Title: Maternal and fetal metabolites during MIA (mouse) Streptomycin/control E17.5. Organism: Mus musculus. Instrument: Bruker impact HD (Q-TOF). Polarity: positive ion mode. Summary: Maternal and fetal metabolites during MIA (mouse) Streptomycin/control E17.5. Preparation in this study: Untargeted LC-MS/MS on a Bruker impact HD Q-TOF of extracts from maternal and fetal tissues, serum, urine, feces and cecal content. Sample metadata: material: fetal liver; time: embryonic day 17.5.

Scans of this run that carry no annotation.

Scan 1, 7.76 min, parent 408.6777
408.677	100
399.671	24
136.930	14
313.274	9
258.006	8
172.952	8
210.970	8
154.940	7
400.175	6
188.086	6
95.083	4
350.146	4
85.096	4
277.000	4

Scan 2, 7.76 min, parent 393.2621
393.261	100
351.151	6
240.177	5
196.071	5
202.005	4
120.977	4
348.227	4
391.241	4
154.039	3
163.029	3
315.297	3
351.077	3
203.150	2
245.025	2

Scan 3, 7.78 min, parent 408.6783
408.679	100
399.672	17
172.953	10
104.072	9
400.172	9
313.276	8
136.930	7
190.963	7
239.995	6
184.077	6
296.016	6
210.970	6
188.091	6
86.058	5

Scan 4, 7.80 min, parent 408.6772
408.680	100
399.677	20
188.093	17
86.058	12
95.086	11
324.024	11
184.081	10
313.268	10
81.072	8
376.085	7
398.040	7
269.098	6
363.651	6
276.150	6

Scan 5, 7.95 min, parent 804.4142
804.415	100
339.291	87
558.319	72
340.294	22
152.073	15
188.092	14
220.037	14
140.071	13
559.320	12
786.406	11
588.331	11
540.307	10
122.060	9
606.339	8

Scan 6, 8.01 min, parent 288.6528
184.073	100
149.013	99
256.000	95
174.966	51
287.129	51
270.103	48
158.038	41
238.000	41
79.095	39
104.101	39
214.933	39
230.989	37
247.017	36
251.098	36

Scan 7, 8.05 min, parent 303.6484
104.106	100
248.115	59
184.076	56
194.010	56
207.012	53
214.050	51
80.948	49
169.022	47
178.054	46
79.053	44
162.951	43
104.073	41
172.955	41
181.024	40

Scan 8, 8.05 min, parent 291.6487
184.074	100
226.018	85
104.105	79
136.934	65
244.270	62
176.070	60
245.146	60
133.101	58
253.133	58
240.047	56
130.995	54
111.983	52
228.981	52
172.954	50

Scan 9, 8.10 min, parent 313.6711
313.670	100
296.290	49
184.075	42
277.147	35
297.308	15
136.933	14
268.154	13
198.976	13
240.096	13
149.062	12
275.005	12
97.029	11
131.006	11
105.031	11

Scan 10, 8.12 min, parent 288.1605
184.074	100
240.097	42
136.930	19
286.311	18
277.152	16
278.126	15
124.995	14
199.976	13
154.942	12
233.129	12
198.960	12
268.841	11
262.036	11
159.040	10

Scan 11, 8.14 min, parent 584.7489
584.747	100
184.075	56
495.244	50
503.719	46
291.985	31
313.287	24
85.027	23
221.072	23
128.069	20
582.326	19
188.093	19
232.057	18
451.738	18
250.050	17

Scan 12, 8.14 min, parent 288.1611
184.074	100
277.157	78
240.097	71
256.130	37
140.068	26
154.943	26
198.968	23
278.106	23
228.980	22
136.931	21
259.969	21
180.958	21
265.131	21
218.151	20

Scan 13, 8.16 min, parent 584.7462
184.076	100
467.208	66
188.098	60
341.313	46
576.254	39
261.027	35
496.345	32
575.278	32
575.762	31
233.152	30
306.236	29
477.225	29
509.150	29
495.208	29

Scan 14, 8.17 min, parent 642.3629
642.364	100
339.291	67
188.092	34
558.318	27
340.291	17
624.344	15
606.339	14
152.073	10
220.038	9
559.317	9
140.072	8
625.362	8
540.314	8
206.102	6

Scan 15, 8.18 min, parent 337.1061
337.105	100
167.073	20
319.654	11
104.104	11
223.107	11
249.188	11
335.270	11
302.099	11
227.181	9
269.138	9
270.862	9
109.091	8
127.034	8
227.066	8

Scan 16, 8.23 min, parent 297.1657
167.043	100
240.104	77
294.143	71
277.149	63
184.074	62
158.024	58
293.152	55
270.975	54
112.997	52
256.017	52
85.103	47
174.038	46
98.990	41
276.842	40

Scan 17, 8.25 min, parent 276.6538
184.074	100
95.083	63
104.107	55
180.958	54
240.057	28
212.943	27
165.025	26
161.134	25
174.913	24
226.930	24
105.088	23
170.916	21
177.094	19
105.105	18

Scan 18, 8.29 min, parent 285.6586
277.153	100
136.931	91
246.985	80
184.073	67
284.146	65
148.111	56
104.108	52
265.101	48
167.147	45
274.988	44
148.990	41
131.006	39
256.120	37
139.081	36

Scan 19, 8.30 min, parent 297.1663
240.102	100
214.942	76
162.946	68
135.080	60
240.240	59
246.988	56
85.114	53
237.989	53
214.857	51
255.998	50
277.158	50
89.896	49
154.944	49
99.114	47

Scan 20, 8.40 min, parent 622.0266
622.028	100
184.073	24
619.364	16
620.359	7
475.990	6
540.002	6
619.289	6
212.928	5
351.960	5
600.721	5
243.943	4
413.978	4
185.091	4
176.990	4

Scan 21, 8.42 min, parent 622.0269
622.029	100
184.075	17
619.368	12
620.366	8
331.955	6
477.983	5
265.004	5
393.970	4
250.985	4
554.344	4
619.247	4
243.942	4
313.279	4
352.946	4

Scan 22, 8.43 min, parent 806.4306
806.431	100
341.307	82
560.337	65
342.308	25
152.071	20
561.339	16
188.093	15
184.074	15
770.410	12
590.347	11
220.038	11
788.425	10
608.359	10
122.061	10

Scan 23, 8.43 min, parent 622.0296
622.029	100
184.076	11
540.005	6
619.364	6
243.944	5
245.941	4
393.969	4
475.984	4
287.949	4
413.981	4
620.360	4
522.269	4
575.267	4
244.927	4

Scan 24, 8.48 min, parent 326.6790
290.163	100
184.075	37
210.970	23
301.165	23
281.151	22
86.097	22
296.049	20
112.989	16
190.970	15
104.104	14
124.999	14
113.997	14
233.123	13
270.160	13

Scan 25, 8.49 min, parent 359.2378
359.237	100
342.246	53
256.212	42
296.238	13
130.049	12
357.254	10
204.999	9
281.157	9
191.142	8
153.053	8
184.071	8
250.268	8
297.250	7
84.960	7

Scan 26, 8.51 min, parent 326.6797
290.161	100
281.165	83
326.681	44
100.995	34
243.782	34
109.110	33
280.182	33
283.171	30
178.053	28
91.055	26
283.795	26
184.083	24
239.069	24
228.974	23

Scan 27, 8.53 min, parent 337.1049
337.102	100
335.230	14
289.132	13
179.180	11
97.090	11
260.159	10
314.657	10
177.140	9
198.051	9
134.081	8
267.259	8
335.190	8
121.101	7
137.059	7

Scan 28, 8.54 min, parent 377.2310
377.231	100
184.074	72
212.109	17
132.011	9
123.026	6
256.998	5
332.702	5
153.013	5
86.991	5
180.145	5
357.294	5
361.216	5
371.194	5
157.102	4

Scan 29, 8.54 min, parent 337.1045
337.106	100
125.020	18
133.064	18
221.012	14
312.077	13
229.117	13
296.129	12
227.007	11
177.095	11
254.986	10
255.965	10
250.002	10
249.063	9
319.142	9

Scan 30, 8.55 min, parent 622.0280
622.033	100
184.073	12
620.432	8
619.375	7
539.997	6
477.999	5
415.981	5
104.109	5
267.939	5
203.074	5
393.971	5
209.935	4
246.922	4
278.996	4
